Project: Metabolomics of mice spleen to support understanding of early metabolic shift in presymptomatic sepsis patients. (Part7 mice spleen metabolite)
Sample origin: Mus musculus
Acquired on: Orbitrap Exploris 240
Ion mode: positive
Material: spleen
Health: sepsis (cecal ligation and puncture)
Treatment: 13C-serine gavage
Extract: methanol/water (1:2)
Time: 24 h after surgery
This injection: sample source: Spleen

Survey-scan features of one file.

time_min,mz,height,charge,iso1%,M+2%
6.57,557.984,7.9e5,-,-,-
6.57,716.388,7.8e5,2,78,-
6.57,86.163,6.3e5,-,-,-
6.57,802.416,4.8e5,-,-,-
6.57,427.255,3.4e5,-,-,-
6.58,540.259,3.1e6,2,56,-
6.58,332.218,2.9e6,-,-,-
6.58,120.081,2.6e6,-,-,-
6.58,132.102,2.5e6,-,-,-
6.58,501.271,2.3e6,-,-,-
6.58,282.142,2.0e6,-,-,-
6.58,483.238,1.8e6,2,50,-
6.58,774.672,1.4e6,-,-,-
6.58,774.421,1.3e6,-,-,-
6.58,582.379,8.5e5,-,-,-
6.58,201.123,6.9e5,-,-,-
6.58,357.243,6.8e5,-,-,-
6.58,619.939,6.6e5,-,-,-
6.58,716.641,5.9e5,-,-,-
6.58,318.202,3.8e5,-,-,-
6.59,86.096,2.6e6,-,-,-
6.59,495.318,2.2e6,-,-,-
6.59,738.400,1.6e6,-,-,-
6.59,738.148,1.1e6,2,114,-
6.59,377.185,9.4e5,-,-,-
6.59,727.423,8.6e5,-,-,-
6.59,542.798,7.1e5,-,-,-
6.59,617.966,6.9e5,3,83,-
6.59,738.901,6.6e5,-,-,-
6.59,327.137,6.4e5,-,-,-
6.59,130.086,6.2e5,-,-,-
6.61,267.168,3.2e6,1,12,-
6.61,415.219,2.0e6,-,-,-
6.61,458.309,1.6e6,-,-,-
6.61,650.706,1.6e6,3,80,-
6.61,655.396,1.5e6,3,117,-
6.61,466.614,1.4e6,3,81,-
6.61,336.192,1.3e6,-,-,-
6.61,644.909,1.2e6,2,59,-
6.61,658.816,1.1e6,2,68,-
6.61,489.274,1.0e6,2,35,-
6.61,302.207,9.3e5,-,-,-
6.61,288.192,9.3e5,-,-,-
6.61,430.275,8.4e5,3,81,-
6.61,384.190,5.8e5,-,-,-
6.61,331.989,5.6e5,-,-,-
6.61,395.263,5.0e5,-,-,-
6.61,324.189,4.0e5,-,-,-
6.61,760.157,3.4e5,-,-,-
6.61,187.108,3.3e5,-,-,-
6.61,310.174,3.1e5,-,-,-
6.61,199.180,3.1e5,-,-,-
6.61,593.341,3.0e5,-,-,-
6.61,686.406,2.9e5,-,-,-
6.62,626.822,2.1e6,2,80,-
6.62,440.191,1.9e6,-,-,-
6.62,256.166,1.8e6,-,-,-
6.62,257.150,1.7e6,-,-,-
6.62,296.158,1.6e6,-,-,-
6.62,642.351,1.1e6,-,-,-
6.62,630.805,1.1e6,2,73,-
6.62,368.161,9.9e5,-,-,-
6.62,642.100,9.6e5,2,117,-
6.62,385.244,9.3e5,-,-,-
6.62,646.773,7.6e5,2,65,-
6.62,572.341,7.3e5,-,-,-
6.62,856.132,6.3e5,-,-,-
6.62,332.323,6.0e5,-,-,-
6.62,68.925,5.7e5,-,-,-
6.62,418.551,5.3e5,-,-,-
6.62,358.174,4.0e5,-,-,-
6.62,738.762,3.3e5,3,148,-
6.63,495.767,1.6e6,2,51,-
6.63,338.205,1.1e6,-,-,-
6.63,399.260,7.3e5,-,-,-
6.63,405.215,5.4e5,-,-,-
6.63,774.730,5.3e5,-,-,-
6.63,407.229,4.1e5,-,-,-
6.63,187.096,3.7e5,-,-,-
6.63,774.301,3.3e5,-,-,-
6.63,171.101,3.2e5,-,-,-
6.63,717.394,3.2e5,-,-,-
6.64,397.748,1.1e6,2,48,-
6.64,557.329,9.2e5,1,42,-
6.64,776.590,5.5e5,-,-,-
6.64,429.211,4.0e5,-,-,-
6.64,903.349,3.9e5,-,-,-
6.64,681.328,3.4e5,-,-,-
6.64,739.379,2.9e5,2,103,-
6.65,687.885,2.7e6,2,53,-
6.65,687.634,1.8e6,2,126,-
6.65,212.118,1.4e6,-,-,-
6.65,662.347,1.3e6,3,100,-
6.65,392.218,1.3e6,1,19,-
6.65,710.085,8.6e5,-,-,-
6.65,553.274,7.9e5,-,-,-
6.65,447.227,6.0e5,3,71,-
6.65,350.206,5.7e5,-,-,-
6.65,753.865,5.4e5,-,-,-
6.65,689.788,5.3e5,-,-,-
6.65,916.510,5.2e5,3,177,-
6.65,911.965,4.8e5,-,-,-
6.65,521.782,4.5e5,-,-,-
6.65,729.777,4.2e5,-,-,-
6.65,905.686,3.9e5,-,-,-
6.65,732.091,3.6e5,-,-,-
6.65,466.291,3.0e5,-,-,-
6.66,642.372,3.2e6,2,78,-
6.66,690.289,1.9e6,2,78,-
6.66,73.760,1.9e6,-,-,-
6.66,631.844,1.8e6,-,-,-
6.66,698.848,1.7e6,2,82,-
6.66,631.594,1.6e6,2,93,-
6.66,277.118,1.4e6,-,-,-
6.66,906.495,9.4e5,-,-,-
6.66,793.887,7.9e5,-,-,-
6.66,799.675,7.9e5,-,-,-
6.66,171.113,7.7e5,-,-,-
6.66,73.816,7.3e5,-,-,-
6.66,362.211,7.0e5,-,-,-
6.66,281.099,6.1e5,-,-,-
6.66,668.874,6.1e5,2,94,-
6.66,623.292,6.1e5,-,-,-
6.66,676.389,5.7e5,2,83,-
6.66,709.644,5.3e5,-,-,-
6.66,413.276,5.0e5,-,-,-
6.66,726.137,4.5e5,2,137,-
6.66,968.181,4.5e5,3,114,-
6.66,685.312,4.2e5,-,-,-
6.66,914.187,3.6e5,-,-,-
6.66,682.304,3.6e5,-,-,-
6.66,466.235,3.5e5,-,-,-
6.66,879.509,3.4e5,-,-,-
6.66,73.759,3.1e5,-,-,-
6.66,729.376,3.0e5,-,-,-
6.67,213.160,2.7e6,-,-,-
6.67,308.160,2.6e6,-,-,-
6.67,225.121,1.9e6,-,-,-
6.67,290.150,1.8e6,-,-,-
6.67,382.245,1.5e6,-,-,-
6.67,486.292,1.4e6,-,-,-
6.67,841.789,1.3e6,3,120,-
6.67,906.972,9.0e5,2,115,-
6.67,143.118,8.5e5,-,-,-
6.67,575.778,8.5e5,-,-,-
6.67,207.057,8.0e5,-,-,-
6.67,397.184,6.7e5,-,-,-
6.67,963.843,6.1e5,-,-,-
6.67,709.393,6.1e5,2,103,-
6.67,754.007,4.8e5,-,-,-
6.67,680.121,4.6e5,-,-,-
6.67,179.063,3.5e5,-,-,-
6.67,574.694,2.8e5,-,-,-
6.68,956.816,3.0e6,3,130,-
6.68,590.969,2.7e6,3,90,-
6.68,918.473,2.5e6,3,160,-
6.68,720.146,1.5e6,2,60,-
6.68,651.344,1.5e6,-,-,-
6.68,719.897,1.2e6,2,103,-
6.68,566.276,1.1e6,2,56,-
6.68,885.949,1.1e6,2,110,-
6.68,651.145,8.2e5,-,-,-
6.68,560.845,7.8e5,2,62,-
6.68,827.410,6.4e5,-,-,-
6.68,819.426,6.1e5,-,-,-
6.68,819.175,3.6e5,2,112,-
6.69,267.168,2.5e6,-,-,-
6.69,267.134,2.4e6,-,-,-
6.69,609.656,2.3e6,3,84,-
6.69,435.260,2.3e6,-,-,-
6.69,86.096,2.1e6,-,-,-
6.69,489.364,1.9e6,-,-,-
6.69,710.906,1.8e6,2,86,-
6.69,160.076,1.5e6,-,-,-
6.69,651.546,1.5e6,-,-,-
6.69,651.746,1.2e6,-,-,-
6.69,157.133,1.1e6,-,-,-
6.69,185.128,1.0e6,-,-,-
6.69,750.372,5.5e5,2,102,-
6.69,582.810,4.2e5,-,-,-
6.69,742.148,2.9e5,-,-,-
6.70,480.251,1.4e6,2,55,-
6.70,332.218,1.2e6,-,-,-
6.70,319.109,8.7e5,-,-,-
6.70,366.202,7.6e5,-,-,-
6.70,592.065,7.0e5,-,-,-
6.70,582.559,5.8e5,-,-,-
6.70,554.811,5.7e5,2,86,-
6.70,289.116,4.8e5,-,-,-
6.70,776.410,4.6e5,3,130,-
6.70,104.053,4.5e5,-,-,-
6.70,591.813,4.5e5,2,90,-
6.70,354.200,3.6e5,-,-,-
6.70,483.646,3.0e5,-,-,-
6.71,788.910,1.9e6,2,107,-
6.71,336.138,1.6e6,-,-,-
6.71,749.159,1.2e6,-,-,-
6.71,749.410,1.1e6,-,-,-
6.71,664.105,1.0e6,-,-,-
6.71,419.209,9.9e5,2,45,-
6.71,412.209,7.8e5,-,-,-
6.71,748.907,7.0e5,1,52,-
6.71,885.137,5.0e5,-,-,-
6.71,749.662,4.9e5,-,-,-
6.71,651.865,4.6e5,-,-,-
6.71,565.335,4.0e5,-,-,-
6.71,664.607,3.9e5,-,-,-
6.71,285.122,3.1e5,-,-,-
6.73,257.149,2.7e6,1,12,-
6.73,520.332,2.5e6,1,23,-
6.73,275.160,2.4e6,-,-,-
6.73,628.664,1.9e6,3,102,-
6.73,582.786,1.8e6,2,62,-
6.73,817.434,1.5e6,2,75,-
6.73,237.123,1.3e6,-,-,-
6.73,309.181,1.3e6,1,17,-
6.73,527.314,1.3e6,2,67,-
6.73,799.674,1.1e6,2,59,-
6.73,817.183,1.0e6,2,159,-
6.73,654.349,9.3e5,-,-,-
6.73,275.112,6.5e5,-,-,-
6.73,654.549,6.2e5,-,-,-
6.73,259.105,6.0e5,-,-,-
6.73,653.947,5.9e5,-,-,-
6.73,799.424,5.6e5,2,126,-
6.73,229.154,3.8e5,-,-,-
6.73,654.751,3.8e5,-,-,-
6.73,787.015,2.9e5,-,-,-
6.73,73.065,2.8e5,-,-,-
6.74,318.181,3.0e6,-,-,-
6.74,378.202,2.7e6,1,21,-
6.74,407.265,1.9e6,1,25,-
6.74,654.149,9.1e5,-,-,-
6.74,400.184,8.7e5,-,-,-
6.74,240.180,6.2e5,-,-,-
6.74,186.149,4.6e5,-,-,-
6.74,713.422,4.4e5,1,43,-
6.74,612.697,4.3e5,3,98,-
6.74,453.282,3.8e5,-,-,-
6.74,578.338,3.6e5,-,-,-
6.74,784.415,3.4e5,-,-,-
6.74,792.358,3.0e5,-,-,-
6.74,473.279,3.0e5,-,-,-
6.74,306.191,2.9e5,-,-,-
6.75,490.246,2.5e6,2,54,-
6.75,649.379,1.8e6,2,78,-
6.75,283.126,1.1e6,-,-,-
6.75,492.318,6.3e5,-,-,-
6.75,357.214,6.3e5,2,37,-
6.75,781.422,5.4e5,2,61,-
6.75,510.329,4.8e5,-,-,-
6.75,206.154,4.0e5,-,-,-
6.75,164.074,3.8e5,-,-,-
6.75,781.169,3.6e5,2,135,-
6.75,558.258,3.2e5,-,-,-
6.75,435.273,3.0e5,-,-,-
6.76,243.170,2.0e6,-,-,-
6.76,273.121,8.7e5,-,-,-
6.76,340.259,5.1e5,-,-,-
6.76,402.200,4.0e5,-,-,-
6.76,302.149,3.8e5,-,-,-
6.76,482.937,3.1e5,-,-,-
6.77,401.276,2.4e6,1,18,-
6.77,490.290,1.4e6,2,47,-
6.77,301.152,1.3e6,-,-,-
6.77,180.102,9.3e5,-,-,-
6.77,331.650,8.4e5,2,42,-
6.77,423.258,7.4e5,-,-,-
6.77,662.294,5.2e5,-,-,-
6.77,580.825,4.4e5,-,-,-
6.77,633.670,4.3e5,-,-,-
6.77,310.149,4.0e5,-,-,-
6.77,206.084,3.8e5,-,-,-
6.77,174.058,3.5e5,-,-,-
6.77,166.086,2.9e5,-,-,-
6.77,425.277,2.9e5,-,-,-
6.78,605.406,3.2e6,2,65,-
6.78,564.359,2.2e6,-,-,-
6.78,528.790,1.6e6,2,65,-
6.78,291.134,8.8e5,-,-,-
6.78,309.144,8.5e5,-,-,-
6.78,403.940,7.9e5,-,-,-
6.78,362.208,7.3e5,1,25,-
6.78,319.106,5.7e5,-,-,-
6.78,489.790,5.4e5,-,-,-
6.78,193.143,4.2e5,-,-,-
6.78,315.105,3.9e5,-,-,-
6.78,803.429,3.6e5,-,-,-
6.78,574.683,3.3e5,-,-,-
6.79,444.277,1.1e6,2,53,-
6.79,333.156,1.1e6,-,-,-
6.79,355.138,9.8e5,-,-,-
6.79,812.950,9.0e5,2,53,-
6.79,813.200,8.2e5,-,-,-
6.79,414.740,6.6e5,2,46,-
6.79,413.276,5.6e5,-,-,-
6.79,707.420,5.6e5,2,74,-
6.79,650.762,5.5e5,-,-,-
6.79,650.561,5.2e5,-,-,-
6.79,812.699,4.9e5,-,-,-
6.79,650.962,4.3e5,-,-,-
6.79,530.330,3.6e5,-,-,-
6.79,471.949,2.9e5,-,-,-
6.80,527.753,1.4e6,2,65,-
6.80,347.172,8.0e5,-,-,-
6.80,394.234,4.6e5,-,-,-
6.80,484.299,4.3e5,-,-,-
6.80,557.947,3.8e5,-,-,-
6.80,799.189,3.7e5,-,-,-
6.81,352.221,2.4e6,1,17,-
6.81,679.875,1.6e6,2,79,-
6.81,295.129,1.1e6,-,-,-
6.81,299.139,8.3e5,-,-,-
6.81,213.160,8.1e5,-,-,-
6.81,387.297,6.7e5,-,-,-
6.81,199.144,4.0e5,-,-,-
6.81,661.103,3.2e5,-,-,-
6.83,415.303,2.0e6,-,-,-
6.83,496.313,1.0e6,-,-,-
6.83,660.601,9.8e5,-,-,-
6.83,340.163,8.2e5,-,-,-
6.83,433.245,6.9e5,1,25,-
6.83,660.350,6.8e5,2,102,-
6.83,612.414,6.4e5,2,68,-
6.83,880.466,5.2e5,-,-,-
6.83,795.918,4.0e5,2,98,-
6.83,713.386,3.5e5,-,-,-
6.83,817.471,3.4e5,-,-,-
6.84,595.641,1.7e6,3,118,-
6.84,316.223,1.4e6,-,-,-
6.84,608.382,1.2e6,1,34,-
6.84,573.283,8.2e5,2,55,-
6.84,338.205,7.8e5,-,-,-
6.84,350.207,6.9e5,-,-,-
6.84,132.102,5.8e5,-,-,-
6.84,84.045,5.0e5,-,-,-
6.84,892.962,4.9e5,2,104,-
6.84,372.189,4.2e5,-,-,-
6.85,905.510,3.1e6,2,102,-
6.85,605.120,2.1e6,-,-,-
6.85,210.110,1.7e6,-,-,-
6.85,605.320,1.6e6,-,-,-
6.85,761.644,1.5e6,-,-,-
6.85,466.291,1.4e6,-,-,-
6.85,605.521,1.2e6,-,-,-
6.85,761.392,1.1e6,2,113,-
6.85,523.349,1.1e6,-,-,-
6.85,604.920,1.0e6,-,-,-
6.85,317.126,9.4e5,-,-,-
6.85,120.081,8.1e5,-,-,-
6.85,611.336,8.0e5,3,100,-
6.85,188.128,7.4e5,-,-,-
6.85,379.095,7.3e5,-,-,-
6.85,769.377,6.9e5,2,102,-
6.85,769.627,6.6e5,2,50,-
6.85,503.968,6.5e5,3,83,-
6.85,762.146,6.5e5,-,-,-
6.85,621.983,6.4e5,3,90,-
6.85,639.327,6.3e5,2,79,-
6.85,487.195,5.8e5,-,-,-
6.85,67.187,5.5e5,-,-,-
6.85,453.509,5.0e5,-,-,-
6.85,453.760,4.2e5,-,-,-
6.85,453.259,4.1e5,-,-,-
6.85,261.160,3.1e5,-,-,-
6.85,605.720,3.0e5,-,-,-
6.85,775.124,2.8e5,-,-,-
6.85,233.165,2.8e5,-,-,-
6.86,709.623,2.6e6,2,63,-
6.86,709.372,1.8e6,2,108,-
6.86,290.150,1.3e6,-,-,-
6.86,500.356,1.1e6,-,-,-
6.86,302.208,8.5e5,-,-,-
6.86,692.861,6.5e5,-,-,-
6.86,567.900,5.2e5,-,-,-
6.86,567.699,4.8e5,-,-,-
6.86,816.706,4.7e5,-,-,-
6.86,692.612,4.3e5,2,128,-
6.86,945.495,4.3e5,3,141,-
6.86,816.453,4.2e5,2,65,-
6.86,450.296,3.3e5,-,-,-
6.87,342.239,2.1e6,-,-,-
6.87,675.327,1.3e6,2,82,-
6.87,487.259,8.9e5,-,-,-
6.87,359.229,6.1e5,-,-,-
6.87,874.225,5.9e5,2,74,-
6.87,653.365,4.6e5,-,-,-
6.87,173.117,4.5e5,-,-,-
6.87,568.101,4.4e5,-,-,-
6.87,873.975,4.1e5,2,158,-
6.87,653.566,3.4e5,-,-,-
6.88,172.133,2.0e6,-,-,-
6.88,652.412,9.4e5,-,-,-
6.88,155.107,9.1e5,-,-,-
6.88,226.141,9.1e5,-,-,-
6.88,619.127,7.9e5,-,-,-
6.88,326.709,5.2e5,-,-,-
6.88,699.782,4.8e5,-,-,-
6.88,488.813,4.6e5,-,-,-
6.88,109.101,3.9e5,-,-,-
